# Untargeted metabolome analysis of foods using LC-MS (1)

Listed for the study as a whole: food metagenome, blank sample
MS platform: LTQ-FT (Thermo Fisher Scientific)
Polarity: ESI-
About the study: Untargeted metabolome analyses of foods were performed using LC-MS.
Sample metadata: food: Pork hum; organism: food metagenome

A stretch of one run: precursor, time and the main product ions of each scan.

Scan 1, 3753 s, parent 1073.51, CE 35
# major (over 50%)
1038.57, 1055.33
# moderate (15 to 50%)
942.69, 944.65, 984.54, 985.60, 1005.63, 1030.76, 1036.49, 1039.49
# minor (up to 15%)
572.72, 656.75, 761.58, 865.61, 866.76, 893.83, 894.77, 912.31, 958.39, 993.55, 995.03, 1027.79, 1028.51, 1029.41, 1037.34, 1040.90, 1044.18, 1056.58

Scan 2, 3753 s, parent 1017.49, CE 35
# major (over 50%)
836.42, 858.60, 963.88, 973.70, 975.55, 999.56, 1002.87
# moderate (15 to 50%)
502.35, 775.80, 957.29

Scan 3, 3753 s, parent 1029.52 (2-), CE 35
# major (over 50%)
984.58, 985.54
# moderate (15 to 50%)
983.54, 986.55
# minor (up to 15%)
967.52, 993.70

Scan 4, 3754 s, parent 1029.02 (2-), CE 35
# major (over 50%)
984.60
# moderate (15 to 50%)
983.79, 1999.83
# minor (up to 15%)
966.34, 985.55

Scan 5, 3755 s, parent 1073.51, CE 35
# major (over 50%)
926.76, 942.58, 954.74, 955.41, 1014.55, 1037.14
# moderate (15 to 50%)
762.51, 940.20, 950.50, 1013.60, 1055.54
# minor (up to 15%)
855.65, 911.65, 1054.57

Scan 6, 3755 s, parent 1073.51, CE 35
# major (over 50%)
537.11, 1055.45, 1056.19
# moderate (15 to 50%)
421.75, 490.09, 514.24, 704.60, 721.97, 731.46, 761.61, 871.77, 1001.58, 1015.60, 1030.16, 1031.00, 1036.62, 1038.36, 1040.50, 1042.38
# minor (up to 15%)
751.01, 866.60, 912.43, 935.05, 983.75, 986.88, 993.93, 1014.25, 1039.55

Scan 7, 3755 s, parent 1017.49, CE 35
# major (over 50%)
584.53, 752.64, 959.65, 999.47
# moderate (15 to 50%)
871.61, 901.64, 942.77, 971.46, 987.60
# minor (up to 15%)
688.67, 789.47, 939.89

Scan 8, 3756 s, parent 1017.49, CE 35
# major (over 50%)
996.65
# moderate (15 to 50%)
299.23, 483.21, 887.26, 956.39, 959.62, 1000.47
# minor (up to 15%)
955.64, 973.01

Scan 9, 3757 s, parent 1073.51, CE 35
# major (over 50%)
877.53
# moderate (15 to 50%)
356.17, 712.75, 866.81, 896.89, 1043.04
# minor (up to 15%)
446.20, 633.40, 912.42, 944.77, 976.69, 982.20, 983.51, 985.65, 1014.12, 1024.34, 1030.69, 1036.61, 1038.02, 1055.95, 1056.57

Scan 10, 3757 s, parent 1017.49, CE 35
# major (over 50%)
649.44, 942.05, 943.11, 955.60, 959.35, 979.98, 995.97
# moderate (15 to 50%)
775.94, 826.64, 882.80, 938.64, 988.82
# minor (up to 15%)
879.71, 936.12

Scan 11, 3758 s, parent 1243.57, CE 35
# major (over 50%)
1201.57
# moderate (15 to 50%)
863.47, 923.49, 967.55, 977.57, 995.55, 1009.41, 1013.57, 1055.46, 1093.50, 1111.53
# minor (up to 15%)
605.53, 719.38, 749.56, 809.47, 845.27, 851.42, 871.56, 881.64, 925.58, 949.40, 959.63, 965.45, 1021.58, 1031.39, 1036.98, 1037.63, 1183.61

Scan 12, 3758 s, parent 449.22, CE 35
# major (over 50%)
293.34, 431.37
# moderate (15 to 50%)
383.38
# minor (up to 15%)
175.07, 183.11, 185.18, 191.13, 295.35, 309.42, 311.21, 321.32, 357.29, 367.30, 375.31, 391.48, 403.14, 413.21

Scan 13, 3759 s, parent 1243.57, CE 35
# major (over 50%)
967.41, 1201.49
# moderate (15 to 50%)
863.46, 871.59, 923.45, 977.49, 995.57, 1009.51, 1013.55, 1055.44, 1093.50, 1111.54, 1183.64
# minor (up to 15%)
587.47, 719.53, 749.39, 809.54, 827.52, 851.43, 881.57, 907.44, 949.48, 959.55, 965.52, 1031.59, 1037.46, 1073.54, 1159.66

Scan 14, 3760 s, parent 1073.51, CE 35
# major (over 50%)
587.50, 819.20, 1039.42, 1044.36
# moderate (15 to 50%)
361.32, 635.51, 683.47, 725.56, 774.50, 929.64, 944.77, 969.51, 971.01, 1002.66, 1016.30, 1046.03, 1052.92, 1057.52, 1058.77
# minor (up to 15%)
663.77, 687.53

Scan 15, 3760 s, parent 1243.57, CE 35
# major (over 50%)
967.51, 995.43, 1013.54, 1201.48, 1202.60
# moderate (15 to 50%)
863.43, 923.48, 924.49, 966.88, 968.57, 996.55, 1009.36, 1010.38, 1014.50, 1055.50, 1093.52, 1111.54, 1112.60
# minor (up to 15%)
809.60, 851.44, 864.49, 871.55, 907.55, 959.60, 977.50, 1031.53, 1094.45, 1183.48

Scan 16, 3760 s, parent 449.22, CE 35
# major (over 50%)
293.27, 431.29
# moderate (15 to 50%)
383.26
# minor (up to 15%)
175.02, 183.23, 191.05, 295.28, 309.34, 321.22, 357.35, 367.21, 375.27, 403.08

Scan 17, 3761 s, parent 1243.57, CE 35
# major (over 50%)
1201.63
# moderate (15 to 50%)
863.39, 923.48, 967.54, 995.48, 1009.33, 1013.54, 1093.60, 1111.63, 1183.65
# minor (up to 15%)
587.31, 605.57, 719.57, 809.49, 827.50, 845.41, 871.41, 907.40, 925.55, 949.54, 959.65, 966.87, 977.38, 1031.75, 1037.59, 1051.53, 1055.50, 1159.60

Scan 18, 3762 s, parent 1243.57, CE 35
# major (over 50%)
967.45, 1201.56, 1202.56
# moderate (15 to 50%)
863.44, 871.55, 923.43, 924.40, 968.45, 977.47, 995.51, 1009.36, 1013.51, 1014.53, 1031.73, 1037.45, 1055.60, 1093.57, 1111.38, 1183.84
# minor (up to 15%)
587.48, 851.44, 864.43, 949.37, 950.26, 996.53, 1021.71, 1094.48, 1112.68

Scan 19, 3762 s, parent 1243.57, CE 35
# major (over 50%)
968.51, 1202.60
# moderate (15 to 50%)
872.61, 924.43, 967.56, 996.44, 1010.42, 1013.70, 1014.59, 1032.51, 1056.47, 1094.52, 1112.52, 1184.57, 1203.52
# minor (up to 15%)
846.40, 863.49, 864.54, 923.68, 925.37, 969.50, 978.60, 995.39, 997.50, 1015.48, 1038.52, 1113.64, 1185.46

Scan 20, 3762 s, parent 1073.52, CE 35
# major (over 50%)
501.49, 653.45, 850.41, 1015.43
# moderate (15 to 50%)
597.23, 635.16, 767.91, 929.63, 992.35, 1014.59
# minor (up to 15%)
867.65

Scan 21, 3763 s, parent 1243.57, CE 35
# major (over 50%)
1201.55
# moderate (15 to 50%)
923.33, 967.42, 968.52, 977.62, 995.47, 996.58, 1009.33, 1013.52, 1055.48, 1093.46, 1111.43, 1183.51, 1202.55
# minor (up to 15%)
809.73, 845.64, 863.50, 871.51, 881.32, 924.32, 959.59, 960.53, 1010.38, 1014.54, 1031.84, 1037.53, 1056.54, 1094.58

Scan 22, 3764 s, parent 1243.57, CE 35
# major (over 50%)
968.47, 1014.52, 1202.60
# moderate (15 to 50%)
864.25, 924.52, 967.55, 969.56, 978.51, 996.56, 1009.36, 1010.29, 1032.48, 1056.47, 1094.51, 1112.49, 1184.40, 1202.00, 1203.55
# minor (up to 15%)
923.74, 925.50, 926.51, 942.47, 960.72, 966.47, 995.65, 1015.46, 1095.73, 1113.53

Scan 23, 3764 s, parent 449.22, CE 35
# major (over 50%)
293.28, 431.37
# moderate (15 to 50%)
383.30
# minor (up to 15%)
175.05, 183.15, 185.08, 191.00, 295.15, 309.29, 311.25, 321.31, 357.38, 367.36, 375.28, 403.25, 413.12

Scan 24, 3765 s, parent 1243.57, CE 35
# major (over 50%)
968.46, 1202.57
# moderate (15 to 50%)
924.52, 969.35, 996.51, 1010.39, 1014.48, 1056.55, 1094.53, 1112.48, 1184.52, 1203.68
# minor (up to 15%)
828.67, 864.30, 908.34, 923.44, 925.53, 950.09, 960.57, 967.56, 978.58, 997.47, 1015.53, 1032.52, 1038.55, 1093.61, 1113.54, 1201.87

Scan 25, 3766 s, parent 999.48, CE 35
# major (over 50%)
913.33, 939.46, 959.81
# moderate (15 to 50%)
715.57, 832.21, 944.98, 955.74, 957.36, 979.99
# minor (up to 15%)
816.46, 849.61, 865.60, 870.71, 895.67, 937.33, 953.40, 981.01, 983.80

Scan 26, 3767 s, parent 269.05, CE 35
# major (over 50%)
181.11, 182.13, 201.04, 225.06, 226.07, 241.00, 242.14, 269.23
# moderate (15 to 50%)
183.88, 196.01, 197.11, 198.09, 199.20, 202.05, 214.15, 228.08
# minor (up to 15%)
133.00, 157.03, 158.27, 169.10, 180.02, 183.07, 209.93, 213.19, 224.14, 227.06, 240.00, 251.15

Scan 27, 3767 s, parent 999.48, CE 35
# major (over 50%)
728.29, 925.38, 939.54, 955.63
# moderate (15 to 50%)
623.97, 893.41, 937.62
# minor (up to 15%)
475.68

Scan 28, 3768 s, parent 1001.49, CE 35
# major (over 50%)
941.94, 979.18
# moderate (15 to 50%)
434.27, 598.23, 775.21, 787.57, 789.67, 839.36, 887.27, 927.68, 955.50, 967.76, 975.35, 981.68, 983.46, 984.16
# minor (up to 15%)
453.16, 692.33, 730.92, 737.69, 778.86, 921.09

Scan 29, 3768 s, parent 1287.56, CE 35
# major (over 50%)
1111.57, 1269.62
# moderate (15 to 50%)
1155.31, 1183.48, 1225.42, 1243.68, 1245.71
# minor (up to 15%)
453.03, 796.47, 827.46, 857.36, 887.55, 941.76, 942.83, 965.43, 1007.68, 1009.54, 1024.17, 1069.70, 1081.71, 1093.62, 1099.81, 1139.59, 1153.82, 1201.38, 1214.22, 1223.30, 1268.57

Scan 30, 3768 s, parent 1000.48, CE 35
# major (over 50%)
970.48
# moderate (15 to 50%)
649.05, 796.36, 885.87, 895.55, 926.39, 956.75
# minor (up to 15%)
593.30, 611.46, 864.89, 919.50, 920.73, 941.27, 971.12

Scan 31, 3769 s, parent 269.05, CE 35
# major (over 50%)
181.17, 198.15, 202.10, 225.03, 226.09, 269.00
# moderate (15 to 50%)
157.05, 180.04, 182.07, 183.10, 197.00, 200.99, 224.07, 228.17, 241.06, 242.01
# minor (up to 15%)
132.91, 158.86, 168.94, 170.07, 184.08, 196.23, 199.21, 200.09, 209.80, 213.30, 214.12, 227.16

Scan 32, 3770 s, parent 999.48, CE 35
# major (over 50%)
728.26, 773.53, 839.85, 895.71, 939.49, 954.82
# moderate (15 to 50%)
583.76, 770.62, 776.42, 819.64, 919.71, 925.88, 955.70, 957.52, 961.21, 969.88
# minor (up to 15%)
632.61, 721.28, 927.92

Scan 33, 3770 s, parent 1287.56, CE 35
# major (over 50%)
1111.59, 1269.61
# moderate (15 to 50%)
1183.57, 1221.58, 1225.58, 1265.25
# minor (up to 15%)
665.65, 839.42, 851.54, 872.22, 883.62, 965.49, 1020.66, 1065.46, 1093.72, 1153.54, 1206.09, 1212.94, 1215.43, 1227.71, 1243.69, 1244.77, 1245.56, 1268.56, 1272.22

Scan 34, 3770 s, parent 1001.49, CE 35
# major (over 50%)
363.36, 927.86, 983.21
# moderate (15 to 50%)
340.94, 482.46, 499.37, 575.63, 632.42, 658.41, 758.05, 778.52, 865.87, 942.67, 961.26
# minor (up to 15%)
677.40, 731.23, 740.58, 798.89, 954.53, 959.44

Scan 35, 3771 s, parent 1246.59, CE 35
# major (over 50%)
969.42, 1203.56
# moderate (15 to 50%)
865.48, 925.63, 968.43, 970.46, 979.52, 997.34, 1011.36, 1015.68, 1057.59, 1095.49, 1113.63, 1185.64, 1204.61
# minor (up to 15%)
853.50, 864.42, 924.71, 950.69, 951.42, 967.35, 998.56, 1010.27, 1014.51, 1016.60, 1096.73, 1114.60, 1161.64

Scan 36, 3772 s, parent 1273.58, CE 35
# major (over 50%)
1025.58, 1231.53
# moderate (15 to 50%)
923.55, 967.36, 1007.43, 1043.56, 1061.61, 1067.35, 1085.42, 1093.35, 1213.42
# minor (up to 15%)
719.55, 809.63, 827.63, 845.60, 863.02, 863.67, 877.17, 881.55, 899.66, 949.22, 965.39, 989.69, 1009.48, 1051.46, 1103.50, 1111.41, 1189.74

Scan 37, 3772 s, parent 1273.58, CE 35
# major (over 50%)
1025.49, 1043.45, 1231.57, 1232.55
# moderate (15 to 50%)
923.46, 967.44, 1007.40, 1008.53, 1009.50, 1026.60, 1044.59, 1061.45, 1067.52, 1085.64, 1086.64, 1093.44, 1094.48, 1213.59
# minor (up to 15%)
863.46, 877.43, 881.57, 924.53, 968.57, 1051.33, 1103.55, 1111.71, 1189.44, 1214.57

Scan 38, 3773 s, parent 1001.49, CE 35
# major (over 50%)
649.46, 913.30
# moderate (15 to 50%)
373.85, 650.40, 731.07, 736.75, 770.86, 826.53, 882.08, 904.02, 914.54, 921.81, 959.98, 982.95
# minor (up to 15%)
491.84, 641.24, 802.75, 907.39, 945.91, 957.83

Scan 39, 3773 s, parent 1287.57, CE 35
# major (over 50%)
1111.52, 1269.63
# moderate (15 to 50%)
1012.54, 1183.60, 1243.55
# minor (up to 15%)
844.86, 953.16, 967.52, 1034.35, 1039.70, 1140.24, 1141.54, 1153.71, 1181.77, 1207.99, 1225.60, 1245.65, 1256.62, 1287.88

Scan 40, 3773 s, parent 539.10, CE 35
# major (over 50%)
269.04
# moderate (15 to 50%)
521.42
# minor (up to 15%)
242.11, 247.21, 295.25, 311.31, 316.20, 325.18, 388.31, 421.24, 437.43, 438.18, 445.48, 451.20, 465.74, 471.15, 478.30, 481.89, 493.16, 495.42, 500.40, 501.07, 502.22, 503.15, 510.08, 516.52, 517.35, 520.31

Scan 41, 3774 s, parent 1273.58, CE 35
# major (over 50%)
1025.54, 1231.53
# moderate (15 to 50%)
863.44, 923.44, 967.44, 1007.49, 1043.60, 1067.52, 1085.52, 1093.57
# minor (up to 15%)
473.45, 749.52, 827.58, 845.53, 881.50, 899.73, 905.43, 907.57, 949.47, 965.34, 989.61, 1009.27, 1051.49, 1061.63, 1103.20, 1111.48, 1127.43, 1213.44

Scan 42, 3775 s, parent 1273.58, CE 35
# major (over 50%)
1025.59, 1085.39, 1231.58
# moderate (15 to 50%)
863.56, 881.53, 923.53, 967.36, 1007.46, 1008.40, 1009.39, 1026.53, 1043.47, 1044.57, 1051.41, 1061.68, 1086.54, 1093.42, 1103.60, 1232.67
# minor (up to 15%)
827.65, 924.63, 968.54, 1062.62, 1067.51, 1068.64, 1094.53, 1213.59, 1214.59

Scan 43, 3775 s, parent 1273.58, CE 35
# major (over 50%)
1026.54, 1044.56, 1232.60
# moderate (15 to 50%)
864.54, 924.48, 968.48, 1008.62, 1009.68, 1010.50, 1025.57, 1027.57, 1068.48, 1086.47, 1094.56, 1214.56, 1233.67
# minor (up to 15%)
878.51, 882.38, 925.48, 967.84, 969.44, 1043.56, 1045.43, 1052.60, 1062.51, 1087.44, 1095.51, 1231.93

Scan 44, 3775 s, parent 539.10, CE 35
# major (over 50%)
269.11
# moderate (15 to 50%)
311.38, 494.44
# minor (up to 15%)
212.48, 292.96, 305.14, 313.14, 411.81, 431.26, 435.41, 443.26, 447.26, 465.30, 467.27, 471.21, 477.14, 478.31, 479.38, 482.54, 493.29, 499.94, 502.13, 503.39, 510.00, 520.50, 521.27, 524.26, 530.00

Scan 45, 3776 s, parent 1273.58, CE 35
# major (over 50%)
1025.57, 1043.45, 1231.64
# moderate (15 to 50%)
863.57, 923.41, 967.53, 1007.43, 1067.44, 1085.52, 1093.49, 1213.52
# minor (up to 15%)
749.48, 785.37, 809.43, 827.43, 845.69, 871.42, 877.42, 881.62, 925.49, 949.27, 989.57, 1009.35, 1051.41, 1061.55, 1111.60, 1127.37, 1189.64

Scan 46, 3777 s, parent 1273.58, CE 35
# major (over 50%)
1043.55, 1231.55, 1232.65
# moderate (15 to 50%)
863.45, 923.42, 967.44, 968.56, 1007.50, 1009.34, 1025.56, 1026.51, 1044.62, 1061.54, 1067.53, 1085.47, 1093.43, 1094.54, 1213.57
# minor (up to 15%)
749.59, 809.56, 881.33, 924.70, 989.49, 1010.37, 1051.57, 1062.41, 1068.45, 1086.55

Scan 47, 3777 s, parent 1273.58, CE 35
# major (over 50%)
1026.54, 1232.48
# moderate (15 to 50%)
864.59, 924.44, 968.46, 1009.57, 1010.50, 1027.47, 1044.53, 1062.54, 1086.61, 1094.49, 1233.58
# minor (up to 15%)
878.55, 882.64, 923.46, 925.55, 967.65, 990.59, 1008.51, 1025.49, 1043.55, 1045.46, 1052.48, 1068.48, 1085.94, 1095.57, 1214.48

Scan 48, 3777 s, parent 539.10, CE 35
# major (over 50%)
269.07
# moderate (15 to 50%)
437.52, 503.18
# minor (up to 15%)
275.46, 293.29, 311.19, 312.98, 357.32, 404.42, 414.24, 419.43, 427.05, 428.38, 438.39, 443.27, 443.98, 451.55, 459.24, 476.34, 478.26, 493.25, 494.27, 500.11, 501.08, 502.07, 509.53, 520.25, 521.31

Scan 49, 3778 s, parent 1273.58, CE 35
# major (over 50%)
1026.53, 1044.63, 1232.49
# moderate (15 to 50%)
864.55, 924.41, 968.52, 1010.08, 1025.60, 1027.51, 1043.56, 1045.67, 1086.59, 1094.41, 1214.52, 1233.51
# minor (up to 15%)
749.43, 846.61, 882.91, 923.20, 965.99, 1007.51, 1008.53, 1053.44, 1069.56, 1087.45, 1095.41, 1112.63, 1128.66

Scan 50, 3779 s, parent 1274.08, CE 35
# major (over 50%)
1025.51, 1043.50, 1231.59
# moderate (15 to 50%)
863.48, 923.45, 967.41, 989.69, 1007.57, 1009.43, 1061.58, 1067.40, 1085.43, 1093.54, 1232.61
# minor (up to 15%)
763.45, 827.68, 845.38, 871.25, 881.47, 907.45, 925.62, 965.12, 1026.49, 1044.66, 1051.32, 1086.44, 1111.69, 1213.58

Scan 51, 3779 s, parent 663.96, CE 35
# major (over 50%)
394.94
# moderate (15 to 50%)
359.07, 393.99
# minor (up to 15%)
356.94, 358.09, 627.25, 628.14
